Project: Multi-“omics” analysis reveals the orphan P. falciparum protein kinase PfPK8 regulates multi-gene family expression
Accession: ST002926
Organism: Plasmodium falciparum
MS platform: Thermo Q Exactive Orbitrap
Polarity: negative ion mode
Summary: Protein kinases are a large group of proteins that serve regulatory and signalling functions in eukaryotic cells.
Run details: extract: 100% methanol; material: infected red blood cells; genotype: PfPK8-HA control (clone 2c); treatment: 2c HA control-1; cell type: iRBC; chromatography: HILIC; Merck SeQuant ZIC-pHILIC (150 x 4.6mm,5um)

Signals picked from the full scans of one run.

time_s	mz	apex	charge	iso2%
454	221.155	8.8e4	-	-
454	462.246	7.6e4	-	-
454	255.255	6.7e4	-	-
455	861.673	7.5e4	-	-
455	114.990	5.9e4	-	-
455	280.236	5.3e4	-	-
455	227.165	5.2e4	-	-
455	130.931	5.1e4	-	-
456	311.169	1.5e5	-	-
456	237.092	7.6e4	-	-
457	871.656	2.0e5	1	-
457	200.174	7.4e4	-	-
457	255.204	6.6e4	-	-
457	120.067	6.2e4	-	-
457	137.941	5.6e4	-	-
457	297.153	5.4e4	-	-
458	311.235	1.2e5	-	-
458	227.178	1.1e5	-	-
458	297.244	9.4e4	-	-
458	877.694	9.2e4	-	-
458	222.086	7.4e4	-	-
459	847.657	3.1e5	1	9
459	136.999	7.0e4	-	-
459	205.867	6.3e4	-	-
459	115.004	5.8e4	-	-
459	239.129	5.6e4	-	-
460	171.139	2.9e5	-	-
460	214.164	9.7e4	-	-
460	182.989	9.7e4	-	-
460	130.095	9.4e4	-	-
460	213.150	7.6e4	-	-
460	203.869	7.3e4	-	-
460	110.025	6.1e4	-	-
460	859.657	5.5e4	-	-
460	845.641	1.4e5	1	-
460	400.254	1.1e5	1	-
460	475.306	9.3e4	-	-
460	153.092	7.0e4	-	-
460	108.996	6.9e4	-	-
460	227.232	5.6e4	-	-
460	207.012	5.2e4	-	-
462	791.595	4.1e5	1	-
462	616.468	1.9e5	1	-
462	112.999	7.5e4	-	-
462	239.093	6.4e4	-	-
462	107.997	6.4e4	-	-
462	97.029	5.0e4	-	-
462	154.087	4.6e5	1	-
462	749.546	3.4e5	1	21
462	761.546	3.2e5	1	-
462	421.211	2.5e5	-	-
462	448.230	2.5e5	-	-
462	777.576	2.0e5	1	-
462	257.140	1.5e5	-	-
462	211.145	1.4e5	-	-
462	310.203	1.2e5	-	-
462	155.108	1.2e5	-	-
462	167.071	9.7e4	-	-
462	315.145	9.4e4	-	-
462	819.625	9.1e4	-	-
462	367.224	9.1e4	-	-
462	327.253	8.9e4	-	-
462	461.249	8.5e4	-	-
462	502.326	8.3e4	-	-
462	642.486	8.0e4	-	-
462	255.124	7.9e4	-	-
462	129.019	7.5e4	-	-
462	255.087	7.1e4	-	-
462	100.040	7.1e4	-	-
462	223.145	6.5e4	-	-
462	287.114	6.4e4	-	-
462	255.197	6.2e4	-	-
462	329.160	6.2e4	-	-
462	321.219	5.8e4	-	-
462	98.967	5.6e4	-	-
463	91.022	3.8e5	-	-
463	735.530	3.1e5	1	-
463	127.051	1.9e5	-	-
463	228.161	1.5e5	-	-
463	135.945	1.5e5	-	-
463	860.611	1.4e5	-	-
463	747.570	1.2e5	-	-
463	312.229	1.2e5	-	-
463	225.114	1.2e5	-	-
463	149.061	1.0e5	-	-
463	183.103	9.9e4	-	-
463	215.056	7.4e4	-	-
463	141.092	6.8e4	-	-
463	211.098	6.1e4	-	-
463	301.129	6.1e4	-	-
463	269.139	5.5e4	-	-
464	201.077	4.2e5	-	-
464	173.118	2.4e5	-	-
464	313.238	1.2e5	-	-
464	260.129	1.1e5	-	-
464	273.098	9.7e4	-	-
464	241.072	9.5e4	-	-
464	342.140	9.4e4	-	-
464	236.105	7.9e4	-	-
465	176.021	5.3e5	-	-
